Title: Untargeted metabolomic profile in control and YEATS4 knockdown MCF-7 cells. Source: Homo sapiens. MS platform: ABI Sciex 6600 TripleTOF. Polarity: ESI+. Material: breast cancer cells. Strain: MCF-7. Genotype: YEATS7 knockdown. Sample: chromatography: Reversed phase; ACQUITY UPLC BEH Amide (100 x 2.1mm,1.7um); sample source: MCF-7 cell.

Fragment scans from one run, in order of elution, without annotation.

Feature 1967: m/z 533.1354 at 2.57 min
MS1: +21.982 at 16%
42.995; 2 | 46.066; 4 | 53.053; 2 | 87.976; 11 | 89.063; 2 | 130.847; 2 | 136.825; 2 | 143.019; 4 | 144.029; 2 | 145.068; 2 | 184.075; 2 | 189.176; 2 | 203.089; 4 | 207.143; 2 | 244.164; 2 | 246.058; 4 | 252.187; 2 | 258.165; 2 | 269.023; 2 | 271.271; 2 | 289.050; 100 | 310.820; 2 | 329.211; 2 | 345.377; 2 | 401.070; 2 | 415.088; 2 | 436.236; 2 | 441.137; 2 | 462.304; 2 | 490.419; 12 | 498.274; 2 | 500.954; 2 | 501.674; 2 | 512.227; 2 | 513.452; 2 | 515.818; 2

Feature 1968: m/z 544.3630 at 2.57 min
86.095; 4 | 184.077; 100 | 258.124; 4 | 289.050; 5

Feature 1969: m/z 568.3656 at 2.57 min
86.101; 2 | 104.111; 2 | 184.081; 100 | 252.971; 2 | 263.025; 2 | 283.034; 5 | 352.059; 2 | 355.053; 2 | 394.065; 2 | 395.064; 19 | 413.052; 2 | 527.108; 11 | 544.364; 2 | 545.121; 2 | 568.362; 12

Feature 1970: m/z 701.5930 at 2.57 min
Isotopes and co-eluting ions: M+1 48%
184.081; 100 | 701.592; 13

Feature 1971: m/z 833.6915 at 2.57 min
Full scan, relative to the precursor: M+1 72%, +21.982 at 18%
184.081; 100 | 683.577; 2 | 701.581; 32

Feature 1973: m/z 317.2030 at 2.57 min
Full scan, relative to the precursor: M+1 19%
67.057; 10 | 74.007; 21 | 76.025; 10 | 81.072; 10 | 87.031; 16 | 93.073; 10 | 95.089; 21 | 97.013; 26 | 105.072; 10 | 119.088; 5 | 121.113; 5 | 123.033; 5 | 127.062; 10 | 132.019; 5 | 135.126; 10 | 137.046; 10 | 145.075; 5 | 147.084; 10 | 149.140; 5 | 151.062; 5 | 153.084; 5 | 157.046; 5 | 159.124; 10 | 161.129; 5 | 177.135; 10 | 185.144; 10 | 196.175; 60 | 219.136; 10 | 226.167; 10 | 237.146; 26 | 238.197; 10 | 253.096; 10 | 254.170; 100 | 271.194; 10 | 272.179; 28 | 300.174; 21

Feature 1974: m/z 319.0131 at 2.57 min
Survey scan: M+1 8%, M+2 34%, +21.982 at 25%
93.071; 10 | 98.975; 19 | 110.980; 61 | 112.994; 19 | 124.026; 10 | 137.042; 10 | 149.902; 10 | 150.984; 100 | 152.992; 10 | 156.044; 10 | 157.045; 10 | 168.997; 19 | 171.001; 10 | 178.169; 10 | 182.183; 10 | 196.183; 19 | 211.012; 19 | 213.023; 10 | 223.008; 19 | 230.130; 10 | 237.137; 19 | 241.114; 10 | 254.173; 19 | 256.177; 19 | 257.103; 10 | 259.117; 10 | 261.939; 10 | 265.100; 10 | 272.195; 10 | 273.232; 10 | 274.169; 19 | 277.769; 10 | 283.031; 10 | 300.167; 10 | 301.129; 10 | 314.266; 10

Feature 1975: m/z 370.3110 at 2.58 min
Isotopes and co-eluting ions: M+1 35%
60.085; 6 | 83.090; 3 | 85.030; 100 | 97.064; 3 | 109.100; 6 | 115.098; 3 | 121.106; 3 | 125.100; 3 | 135.121; 6 | 136.075; 3 | 139.020; 3 | 144.107; 6 | 149.142; 3 | 152.119; 3 | 157.057; 3 | 187.772; 3 | 191.182; 11 | 199.101; 3 | 209.199; 6 | 243.135; 2 | 243.955; 2 | 245.027; 2 | 246.137; 2 | 248.155; 2 | 248.773; 2 | 249.145; 2 | 252.098; 3 | 257.004; 2 | 263.704; 3 | 276.270; 3 | 288.185; 3 | 307.159; 3 | 311.234; 6 | 352.207; 3 | 352.922; 3 | 370.310; 21

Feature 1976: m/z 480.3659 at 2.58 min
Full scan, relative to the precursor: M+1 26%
57.072; 1 | 60.084; 2 | 81.074; 1 | 85.033; 1 | 86.097; 7 | 104.109; 22 | 125.006; 3 | 132.106; 1 | 136.067; 1 | 166.066; 1 | 181.033; 6 | 184.079; 6 | 240.107; 9 | 308.303; 8 | 311.271; 1 | 339.290; 1 | 462.343; 1 | 480.362; 100

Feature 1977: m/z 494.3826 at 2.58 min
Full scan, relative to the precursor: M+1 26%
44.049; 5 | 58.070; 1 | 60.084; 1 | 71.077; 3 | 80.955; 1 | 85.105; 1 | 86.103; 3 | 104.111; 27 | 117.980; 1 | 124.998; 3 | 136.064; 1 | 153.079; 1 | 155.017; 1 | 161.016; 1 | 166.068; 4 | 170.038; 1 | 181.039; 4 | 184.077; 5 | 240.111; 8 | 265.916; 1 | 270.907; 1 | 304.041; 1 | 308.312; 3 | 322.352; 8 | 339.290; 1 | 340.370; 5 | 350.678; 1 | 362.988; 1 | 371.287; 3 | 372.287; 1 | 396.364; 1 | 398.959; 3 | 420.348; 3 | 476.360; 5 | 480.365; 57 | 494.379; 100

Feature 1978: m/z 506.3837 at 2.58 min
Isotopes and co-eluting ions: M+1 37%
52.028; 1 | 60.084; 1 | 72.084; 1 | 80.946; 1 | 83.074; 1 | 86.097; 5 | 95.086; 1 | 97.104; 1 | 104.111; 19 | 105.039; 1 | 125.005; 3 | 136.070; 2 | 145.906; 2 | 151.065; 1 | 152.017; 1 | 155.033; 1 | 157.027; 1 | 166.070; 2 | 181.033; 6 | 182.098; 1 | 184.077; 5 | 199.034; 1 | 240.111; 4 | 241.879; 1 | 259.042; 1 | 263.882; 1 | 267.276; 1 | 273.200; 1 | 306.132; 1 | 308.270; 1 | 326.074; 1 | 339.303; 1 | 340.090; 1 | 341.073; 2 | 494.379; 10 | 506.385; 100

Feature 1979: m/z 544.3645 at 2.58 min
86.097; 4 | 104.112; 3 | 125.003; 3 | 184.077; 100 | 240.107; 2 | 506.372; 13 | 526.359; 4 | 544.360; 8

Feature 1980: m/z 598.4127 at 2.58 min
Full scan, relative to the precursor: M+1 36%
184.081; 100 | 580.403; 3

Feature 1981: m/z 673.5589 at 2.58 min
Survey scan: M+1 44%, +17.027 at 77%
184.081; 100 | 598.414; 2 | 655.559; 2

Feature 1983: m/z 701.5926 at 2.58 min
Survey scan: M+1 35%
184.081; 100 | 701.588; 14

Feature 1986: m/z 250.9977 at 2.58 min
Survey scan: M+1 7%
46.913; 4 | 49.978; 4 | 59.051; 9 | 80.924; 4 | 85.016; 4 | 102.059; 4 | 120.050; 9 | 123.067; 4 | 136.072; 4 | 139.053; 4 | 147.062; 9 | 148.023; 4 | 150.934; 4 | 159.050; 4 | 171.058; 4 | 172.080; 4 | 173.088; 4 | 176.873; 4 | 177.129; 4 | 178.041; 9 | 179.821; 4 | 180.961; 4 | 182.866; 4 | 183.119; 4 | 184.022; 4 | 184.226; 4 | 184.969; 4 | 188.113; 4 | 195.890; 4 | 196.975; 36 | 201.787; 4 | 213.869; 4 | 215.088; 4 | 223.985; 100 | 224.922; 4 | 233.161; 4

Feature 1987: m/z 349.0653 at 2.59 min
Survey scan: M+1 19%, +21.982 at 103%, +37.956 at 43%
47.020; 3 | 55.055; 3 | 70.034; 9 | 80.869; 3 | 85.980; 3 | 86.100; 3 | 87.978; 6 | 90.905; 3 | 91.061; 3 | 96.018; 3 | 102.049; 3 | 113.040; 100 | 114.043; 3 | 119.091; 3 | 128.054; 3 | 131.823; 3 | 136.067; 3 | 139.100; 3 | 144.078; 3 | 147.083; 12 | 151.039; 3 | 152.072; 3 | 159.064; 3 | 159.969; 3 | 161.886; 3 | 167.931; 3 | 177.007; 3 | 191.017; 3 | 196.969; 3 | 206.024; 3 | 223.989; 3 | 269.055; 3 | 270.276; 3 | 282.216; 3 | 283.945; 3 | 287.108; 3

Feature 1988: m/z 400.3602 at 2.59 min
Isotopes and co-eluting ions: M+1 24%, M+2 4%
60.082; 11 | 85.030; 100 | 144.107; 5 | 239.248; 4 | 341.281; 8 | 400.358; 40

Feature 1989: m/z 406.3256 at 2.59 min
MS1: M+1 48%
47.985; 5 | 60.083; 15 | 85.031; 53 | 86.099; 37 | 87.976; 10 | 109.109; 5 | 123.122; 5 | 125.005; 34 | 136.060; 5 | 144.105; 5 | 156.055; 5 | 177.107; 5 | 184.075; 33 | 203.859; 5 | 207.001; 5 | 228.840; 5 | 229.796; 5 | 239.250; 10 | 241.095; 5 | 257.260; 5 | 276.796; 4 | 289.059; 10 | 290.042; 5 | 309.016; 4 | 309.273; 4 | 310.282; 4 | 315.108; 5 | 318.082; 4 | 319.318; 4 | 319.896; 4 | 320.268; 4 | 341.294; 15 | 342.344; 5 | 359.769; 5 | 362.134; 5 | 400.361; 100

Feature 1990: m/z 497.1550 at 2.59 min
60.084; 20 | 63.990; 20 | 69.042; 20 | 86.100; 40 | 91.050; 20 | 95.131; 20 | 97.028; 20 | 113.036; 100 | 125.003; 20 | 136.065; 20 | 141.038; 20 | 153.010; 20 | 159.053; 40 | 162.059; 20 | 177.049; 40 | 184.083; 40 | 195.051; 40 | 253.078; 20 | 253.317; 20 | 255.079; 40 | 308.325; 20 | 335.920; 20 | 347.368; 20 | 356.232; 20 | 358.001; 17 | 359.127; 17 | 359.990; 17 | 362.434; 17 | 363.071; 17 | 379.176; 20 | 402.938; 20 | 406.328; 40 | 419.674; 20 | 424.660; 20 | 434.485; 20 | 445.878; 20

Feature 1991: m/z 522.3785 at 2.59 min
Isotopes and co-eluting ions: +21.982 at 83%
86.099; 2 | 184.081; 100 | 504.366; 3 | 522.375; 7

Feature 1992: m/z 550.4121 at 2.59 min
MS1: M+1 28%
86.104; 3 | 104.111; 4 | 184.079; 100 | 221.088; 3 | 258.118; 3 | 337.969; 3 | 522.391; 3 | 550.407; 10

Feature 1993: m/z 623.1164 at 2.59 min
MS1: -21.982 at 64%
41.022; 7 | 86.101; 13 | 129.099; 7 | 139.980; 7 | 147.062; 7 | 156.016; 7 | 159.999; 7 | 184.079; 44 | 185.037; 7 | 193.947; 7 | 200.197; 7 | 216.914; 7 | 233.243; 7 | 239.196; 7 | 260.006; 7 | 263.296; 7 | 282.292; 7 | 286.706; 7 | 302.367; 7 | 322.844; 7 | 343.012; 7 | 378.974; 13 | 380.694; 7 | 394.341; 7 | 417.029; 7 | 457.244; 7 | 482.305; 7 | 493.714; 7 | 511.067; 7 | 539.058; 7 | 550.450; 26 | 553.769; 7 | 576.465; 7 | 582.355; 7 | 587.031; 7 | 623.107; 100

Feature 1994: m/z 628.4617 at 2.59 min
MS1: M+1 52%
104.111; 45 | 126.019; 8 | 131.121; 4 | 136.065; 4 | 138.916; 4 | 143.179; 4 | 184.083; 67 | 185.083; 4 | 186.083; 8 | 195.933; 4 | 217.958; 4 | 222.253; 4 | 246.157; 4 | 267.074; 8 | 267.263; 4 | 293.188; 4 | 339.140; 4 | 349.004; 4 | 355.061; 4 | 374.245; 4 | 378.938; 4 | 384.708; 4 | 385.955; 4 | 391.238; 4 | 404.395; 4 | 407.896; 4 | 444.478; 4 | 453.394; 4 | 488.485; 4 | 508.417; 4 | 521.627; 4 | 541.662; 4 | 592.967; 4 | 610.434; 23 | 623.118; 12 | 628.454; 100

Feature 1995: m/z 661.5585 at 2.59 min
104.111; 4 | 125.005; 4 | 184.079; 100 | 356.930; 4 | 610.448; 4 | 628.454; 12 | 661.567; 15

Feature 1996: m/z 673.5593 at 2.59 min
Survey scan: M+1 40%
86.099; 2 | 184.081; 100 | 673.568; 13

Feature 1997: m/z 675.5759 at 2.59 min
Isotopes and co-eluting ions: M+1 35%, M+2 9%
184.081; 100 | 675.572; 10

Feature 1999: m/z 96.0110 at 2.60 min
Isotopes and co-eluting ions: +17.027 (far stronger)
40.005; 100 | 41.010; 86 | 41.964; 86 | 44.016; 86 | 46.036; 86 | 48.052; 86 | 52.021; 86 | 53.085; 86 | 53.926; 86 | 54.037; 86 | 60.046; 86 | 65.913; 86 | 69.047; 86 | 69.992; 86 | 70.937; 86 | 75.020; 86 | 77.945; 86 | 80.007; 86 | 81.048; 86 | 82.076; 86 | 82.894; 86 | 89.966; 86 | 90.947; 86 | 93.063; 86 | 93.974; 86

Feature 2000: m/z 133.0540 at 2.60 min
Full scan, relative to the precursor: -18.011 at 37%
41.041; 43 | 42.034; 50 | 43.054; 43 | 44.014; 43 | 47.040; 43 | 48.984; 43 | 54.049; 43 | 55.018; 43 | 56.916; 43 | 59.893; 50 | 64.004; 43 | 65.037; 43 | 68.003; 43 | 70.069; 43 | 71.018; 43 | 73.041; 50 | 74.093; 43 | 74.937; 100 | 76.090; 43 | 77.042; 43 | 78.925; 43 | 79.106; 43 | 79.922; 43 | 81.974; 43 | 83.059; 43 | 85.984; 43 | 87.950; 43 | 91.989; 43 | 98.977; 43 | 99.935; 43 | 100.085; 43 | 103.962; 43 | 104.106; 43 | 106.949; 43 | 118.110; 43 | 120.936; 43

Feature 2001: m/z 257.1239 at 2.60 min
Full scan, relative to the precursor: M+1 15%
57.034; 3 | 61.031; 3 | 69.039; 6 | 70.030; 3 | 71.061; 3 | 80.054; 6 | 81.055; 3 | 82.065; 16 | 85.034; 3 | 96.056; 6 | 97.032; 9 | 98.037; 3 | 98.982; 3 | 108.046; 100 | 109.051; 6 | 115.011; 3 | 120.046; 3 | 121.078; 3 | 125.075; 74 | 126.082; 9 | 149.032; 13 | 154.089; 3 | 167.087; 3 | 170.073; 3 | 177.983; 3 | 180.825; 3 | 181.796; 3 | 183.888; 3 | 186.192; 3 | 187.058; 3 | 197.082; 3 | 211.106; 3 | 221.211; 3 | 227.092; 6 | 240.092; 57 | 244.962; 3
